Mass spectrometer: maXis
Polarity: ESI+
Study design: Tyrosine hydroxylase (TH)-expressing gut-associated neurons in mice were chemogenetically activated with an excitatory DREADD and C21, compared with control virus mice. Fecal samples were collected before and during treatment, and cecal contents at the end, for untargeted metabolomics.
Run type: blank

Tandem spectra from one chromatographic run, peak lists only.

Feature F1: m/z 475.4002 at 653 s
121.012:35 137.006:46 153.001:55 155.017:39 171.011:100 172.011:24 205.104:10 207.029:9 215.049:9 223.062:11 223.117:14 225.039:22 239.107:10 245.059:10 315.036:10 327.173:36 387.192:19 391.298:20 417.202:25 418.211:8 447.214:27 473.338:25

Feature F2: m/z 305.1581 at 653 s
103.038:32 105.067:18 212.233:24 215.048:23 245.060:69 275.020:22 284.190:19 303.137:100

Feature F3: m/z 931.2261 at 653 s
223.061:10 299.059:16 300.058:10 301.054:12 355.064:36 356.065:35 357.063:48 358.064:24 359.024:15 359.060:13 360.023:15 361.021:17 362.020:10 371.095:15 372.096:14 373.094:20 374.094:13 429.083:7 430.083:12 431.081:17 432.080:11 929.211:100

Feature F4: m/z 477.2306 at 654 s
121.012:36 137.006:30 153.002:32 154.000:8 155.016:11 171.011:54 185.150:8 215.048:11 223.116:12 239.107:7 245.060:10 275.071:9 327.174:56 328.179:7 357.183:16 387.195:29 391.296:9 417.203:30 418.215:7 447.215:38 475.321:100 475.395:13

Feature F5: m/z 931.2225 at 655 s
223.062:11 299.059:14 300.062:9 301.056:11 355.064:41 356.065:40 357.062:55 358.063:28 359.023:16 359.061:9 360.025:12 361.019:18 371.096:11 372.096:15 373.094:20 374.091:11 429.083:9 430.080:10 431.080:17 432.079:12 929.213:100 931.209:77

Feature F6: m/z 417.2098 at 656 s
69.070:3 83.084:4 155.141:6 185.038:5 185.150:11 215.048:12 297.163:8 327.173:100 328.176:19 329.180:3 357.185:23 358.188:5 387.194:40 388.196:10 415.238:3 415.352:3

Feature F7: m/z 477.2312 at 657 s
171.012:10 185.151:10 215.053:11 223.113:4 245.058:14 275.071:9 305.079:6 307.105:5 327.173:62 328.176:12 357.183:18 358.186:4 387.194:30 388.192:8 417.203:47 418.208:12 419.212:4 447.214:44 448.216:9 474.358:4 475.318:100 475.390:7

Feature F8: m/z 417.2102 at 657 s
125.130:6 155.141:7 185.036:3 185.149:15 215.052:8 245.061:5 297.164:11 298.171:3 327.173:100 328.176:19 357.183:24 358.186:4 387.192:47 388.198:10 414.367:6 415.245:3 415.377:4

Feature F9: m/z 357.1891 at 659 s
84.089:3 99.078:6 173.149:3 185.149:11 268.294:3 297.161:8 315.196:6 327.174:100 328.175:20 355.177:9 355.273:8 355.372:3

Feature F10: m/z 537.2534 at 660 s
103.038:10 215.049:24 223.092:11 245.057:22 275.069:15 281.294:13 282.275:100 283.282:15 299.299:32 327.173:39 335.090:11 357.181:19 365.104:11 387.194:22 417.203:41 447.211:34 477.228:45 495.516:14 507.234:34 534.361:11 535.240:26 535.297:14

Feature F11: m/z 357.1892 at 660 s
69.068:5 83.085:7 123.041:5 123.080:4 123.114:7 125.021:4 155.141:5 185.150:24 268.296:5 297.160:12 298.162:5 327.172:100 328.175:21 355.185:11 355.271:8

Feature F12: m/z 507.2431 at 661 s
181.084:13 185.154:17 215.050:25 235.127:13 237.105:15 245.061:28 268.261:24 275.069:39 327.173:100 328.180:17 357.185:26 387.192:32 388.199:14 417.203:79 447.213:78 448.219:37 468.460:14 477.223:90 478.227:19 505.263:28 505.322:67 505.381:14

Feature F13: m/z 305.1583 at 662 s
91.052:60 103.037:41 159.114:24 187.092:19 212.236:74 215.049:44 245.061:58 275.065:37 303.138:100

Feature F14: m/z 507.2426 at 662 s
83.084:15 103.037:20 185.038:19 185.148:33 215.049:36 245.060:26 268.258:26 275.071:18 305.078:32 327.173:92 328.173:40 357.185:34 387.194:64 388.203:17 417.205:90 418.208:21 447.214:86 448.217:38 477.221:100 478.224:16 505.233:16 505.324:57

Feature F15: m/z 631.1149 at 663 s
111.050:24 137.060:26 138.008:24 223.056:48 228.996:36 267.047:24 285.008:24 355.062:77 356.061:25 357.065:28 359.023:26 360.019:28 628.280:50 628.385:23 628.499:25 628.560:50 628.891:43 629.353:42 629.433:86 629.538:100

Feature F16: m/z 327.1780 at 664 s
74.059:49 83.083:40 85.101:32 123.039:100 186.221:87 217.885:33 233.897:50 235.887:29 243.881:56 256.881:33 284.324:43 325.164:30

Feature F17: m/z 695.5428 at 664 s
609.326:5 692.493:5 693.517:100

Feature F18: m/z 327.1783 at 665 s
69.069:57 74.060:100 123.040:66 123.077:46 137.054:34 185.149:73 186.221:58 228.891:43 237.105:38 253.136:38 255.119:66 261.893:36 284.328:57 307.146:64 325.160:65 325.191:44 325.322:79

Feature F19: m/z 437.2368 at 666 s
124.084:37 163.068:16 165.052:18 178.996:13 229.992:14 235.129:15 237.106:20 267.117:14 293.128:17 321.141:23 345.185:15 349.153:15 375.196:19 434.259:13 435.216:100

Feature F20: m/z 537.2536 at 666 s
177.084:13 185.151:19 215.049:13 245.061:18 254.238:14 275.069:13 281.288:20 282.275:100 283.277:22 293.133:13 299.300:23 327.174:29 328.173:24 387.196:24 417.204:59 447.214:55 448.216:19 477.220:53 478.223:18 507.231:32 535.280:12 535.354:14

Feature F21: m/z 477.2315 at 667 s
103.039:4 125.129:5 155.142:4 165.048:3 185.151:7 215.051:13 245.058:13 246.066:3 275.069:7 297.159:8 305.076:6 327.173:74 328.174:9 357.182:16 387.192:27 417.203:39 418.207:8 447.211:41 448.217:10 474.337:4 475.317:100

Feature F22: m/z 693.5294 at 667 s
263.157:6 295.154:10 335.182:7 363.234:7 394.298:6 609.328:13 610.336:7 637.526:7 655.565:10 677.529:7 690.462:7 690.549:9 691.498:100 691.607:9

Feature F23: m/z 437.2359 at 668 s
123.039:18 123.081:11 124.084:20 163.070:22 193.085:13 237.111:12 307.152:18 315.168:13 323.143:16 377.186:14 405.201:15 435.215:100 435.305:15 435.368:12

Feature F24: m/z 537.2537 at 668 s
103.037:14 171.014:14 185.041:14 215.050:26 245.056:18 275.073:18 282.275:100 283.278:14 293.126:20 299.305:27 305.078:32 327.172:53 357.179:15 387.192:20 417.201:40 418.207:21 447.212:68 448.206:16 477.223:59 507.229:67 534.357:13 535.320:14

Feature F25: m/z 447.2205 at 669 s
83.084:4 185.037:5 185.148:13 215.048:12 245.058:14 275.072:3 289.134:3 297.163:3 327.172:100 328.177:21 357.182:34 358.182:6 387.192:37 388.192:7 417.203:59 418.207:10 419.205:4 445.220:4 445.266:6 445.315:11 445.352:6 445.454:3

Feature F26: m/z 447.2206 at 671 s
125.130:4 137.006:3 155.139:12 181.077:4 185.040:8 185.151:16 186.154:5 215.048:20 245.057:15 275.069:6 297.164:6 327.173:100 328.175:21 357.181:25 387.192:55 388.191:13 417.203:55 418.205:12 444.338:6 445.225:8 445.260:5 445.307:10

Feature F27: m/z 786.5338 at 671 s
122.094:12 124.085:100 125.088:7 439.197:5 495.258:26 496.260:7 551.319:38 552.321:16 553.325:3 607.380:43 608.384:20 609.389:4 663.442:41 664.445:20 665.448:4

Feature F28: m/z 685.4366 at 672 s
683.581:100

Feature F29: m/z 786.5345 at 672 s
122.094:14 124.084:100 125.087:8 439.194:4 495.257:27 496.259:10 551.319:36 552.321:14 607.380:42 608.383:17 663.441:35 664.444:18 665.446:4

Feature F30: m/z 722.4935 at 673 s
495.257:14 496.261:5 551.318:17 552.321:7 607.380:17 608.382:7 663.439:13 664.445:6 685.423:100 686.427:24

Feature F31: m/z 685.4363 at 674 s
685.422:100

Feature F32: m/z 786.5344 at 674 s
122.094:14 124.085:100 125.087:7 439.196:4 495.256:26 496.260:9 551.318:35 552.321:14 607.379:40 608.382:18 609.385:3 663.440:35 664.444:16 665.448:4

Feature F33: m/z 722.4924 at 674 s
495.257:15 496.260:5 551.318:17 552.321:6 607.379:16 608.383:7 663.440:11 664.444:6 685.423:100 686.426:25

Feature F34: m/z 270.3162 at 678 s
102.123:14 158.186:19 184.201:25 186.218:100 187.221:21 254.246:20

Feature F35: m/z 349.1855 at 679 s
123.038:16 163.068:13 179.064:16 223.090:15 235.088:20 251.118:15 261.181:18 275.160:14 291.153:37 291.184:14 293.127:42 331.182:17 333.159:18 347.165:100 347.248:13

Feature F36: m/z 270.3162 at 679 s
96.083:11 149.087:16 186.217:100 187.219:15 189.114:16 230.140:18 254.240:19

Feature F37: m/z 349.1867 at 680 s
163.067:24 221.107:16 231.089:17 233.108:19 235.085:19 237.106:20 275.092:18 289.134:25 291.154:27 293.128:68 347.126:34 347.166:100 347.232:21 347.324:18

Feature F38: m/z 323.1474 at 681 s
192.062:34 215.886:44 263.121:46 263.159:100 303.135:99 321.122:62 321.157:86 321.195:53

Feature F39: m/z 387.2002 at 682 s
69.068:5 155.139:4 185.150:18 215.049:5 297.161:6 324.319:4 327.172:100 328.176:20 329.179:4 357.182:21 358.185:6 385.233:3 385.287:6

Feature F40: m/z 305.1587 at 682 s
103.036:27 167.992:14 185.041:14 212.234:15 215.049:22 245.057:27 275.065:31 303.137:100 303.184:15

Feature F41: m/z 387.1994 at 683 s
83.084:8 99.080:3 123.114:4 155.138:4 185.149:9 297.161:11 324.317:5 327.171:100 328.173:17 329.177:3 357.180:22 358.180:3 385.235:5 385.290:3

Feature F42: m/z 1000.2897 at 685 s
223.059:14 239.090:7 281.045:9 285.003:12 297.076:9 299.056:32 300.056:9 341.010:10 355.062:100 356.063:33 357.061:22 359.021:36 360.022:10 361.021:7 371.093:48 372.093:18 373.088:13 429.079:38 430.080:15 431.077:9 445.110:19 446.110:9

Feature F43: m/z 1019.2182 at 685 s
167.052:47 225.038:45 239.090:54 299.050:100 339.033:44 355.069:50 357.184:54 429.033:42 429.073:48 654.586:42

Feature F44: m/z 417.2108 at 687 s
83.083:4 155.138:5 185.038:7 185.149:19 215.048:12 245.058:4 297.159:7 298.168:3 327.171:100 328.176:16 329.177:4 357.179:26 387.191:49 388.196:7 389.199:3 415.236:3

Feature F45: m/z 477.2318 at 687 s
185.040:3 185.148:12 215.049:7 245.055:12 275.067:7 297.164:3 305.079:3 327.170:39 328.175:6 357.181:13 387.190:14 388.202:3 417.200:36 418.206:6 447.212:30 448.214:8 475.314:100

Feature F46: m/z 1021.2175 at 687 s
239.088:10 299.052:5 355.066:4 360.021:5 429.075:4 541.119:5 1019.198:100 1019.665:4

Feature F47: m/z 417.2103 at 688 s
83.086:5 123.115:3 125.128:5 185.149:20 215.048:10 245.058:4 297.159:10 327.171:100 328.174:20 357.182:26 358.185:4 387.189:50 388.194:8 415.231:3

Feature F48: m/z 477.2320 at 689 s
103.037:6 185.150:9 215.047:5 235.124:3 245.056:15 275.067:7 297.157:7 327.171:49 328.176:11 357.180:8 387.191:26 388.192:5 417.200:33 418.204:8 447.210:29 448.212:12 475.246:4 475.314:100

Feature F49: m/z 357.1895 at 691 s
69.068:13 83.087:4 99.079:5 181.075:3 185.149:10 186.153:4 297.162:18 298.166:4 315.184:3 327.170:100 328.175:11 355.167:7 355.242:3 355.274:9

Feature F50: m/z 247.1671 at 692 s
83.058:5 107.058:8 124.084:100 125.085:6 148.084:22 165.111:11 189.110:4

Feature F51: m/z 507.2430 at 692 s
103.038:16 123.038:8 185.148:18 215.046:40 245.058:37 254.243:9 275.064:26 305.076:23 327.171:100 335.091:10 357.177:21 366.328:10 387.190:42 388.193:9 417.201:63 418.205:16 437.223:9 447.210:96 448.215:20 477.217:80 478.219:24 505.319:30

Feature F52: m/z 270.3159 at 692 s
100.110:7 102.124:7 148.081:5 158.185:12 184.202:12 186.218:100 187.220:9 189.106:5 230.135:6

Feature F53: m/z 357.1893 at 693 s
69.070:7 83.084:8 107.081:3 123.113:4 155.140:5 185.151:6 186.152:4 297.154:8 324.315:3 327.170:100 328.170:13 355.179:4 355.273:5

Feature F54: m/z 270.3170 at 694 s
102.124:7 186.217:100 187.219:11 213.106:8

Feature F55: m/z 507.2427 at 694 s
103.038:8 125.130:8 185.037:7 185.150:22 215.047:13 245.057:19 275.068:12 305.079:11 327.172:87 328.176:15 335.083:13 357.179:17 387.188:33 417.201:83 418.202:12 447.212:77 448.218:11 449.246:8 477.220:100 478.226:20 504.339:9 505.296:22

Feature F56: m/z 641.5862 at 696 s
123.039:40 137.008:61 153.002:48 155.016:19 171.011:100 173.006:17 177.103:15 177.125:16 237.104:25 283.258:20 319.174:15 329.136:14 390.283:38 407.288:36 408.296:29 601.474:22 602.478:14 638.540:33 639.307:93 639.396:78 639.468:15 639.557:65

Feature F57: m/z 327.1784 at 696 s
123.040:77 183.057:42 186.216:100 193.077:39 237.105:33 255.107:32 267.114:42 284.322:35 297.160:66

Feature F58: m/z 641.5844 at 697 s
121.011:26 123.038:100 137.003:44 153.000:46 155.017:15 171.010:84 172.011:16 207.085:15 219.096:15 369.188:16 389.280:19 391.296:24 407.293:49 557.266:16 638.529:44 639.299:100 639.395:51 639.546:89

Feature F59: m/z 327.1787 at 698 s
83.084:55 113.093:26 123.040:41 125.017:28 128.959:29 137.092:27 183.058:28 185.154:33 186.217:100 261.886:30 284.331:34 325.150:42 325.184:38

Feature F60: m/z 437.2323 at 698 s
115.072:25 123.041:19 124.086:23 132.985:18 137.054:16 163.070:26 179.066:17 193.077:41 209.073:37 237.107:28 328.097:17 349.148:18 367.167:24 377.191:16 435.218:100

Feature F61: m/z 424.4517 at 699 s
123.038:98 173.073:48 181.044:41 181.077:93 200.193:100 215.085:49 219.097:42 228.228:52 235.129:64 237.102:88 238.108:40 251.081:43 251.122:54 313.321:49 364.173:45 365.150:53 365.180:42 367.218:82 382.438:64 383.435:38 422.136:39 422.202:97

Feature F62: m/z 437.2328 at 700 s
123.038:25 124.086:16 157.077:12 223.091:14 255.083:14 279.112:16 321.138:30 333.195:12 349.161:16 366.162:13 375.206:16 377.249:12 378.239:12 379.130:12 381.183:14 405.207:16 435.211:100 435.263:28

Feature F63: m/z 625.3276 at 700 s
455.974:3 477.981:3 539.991:12 557.996:4 569.263:6 597.326:6 622.014:100 622.402:3 623.018:25 623.340:19 623.506:33
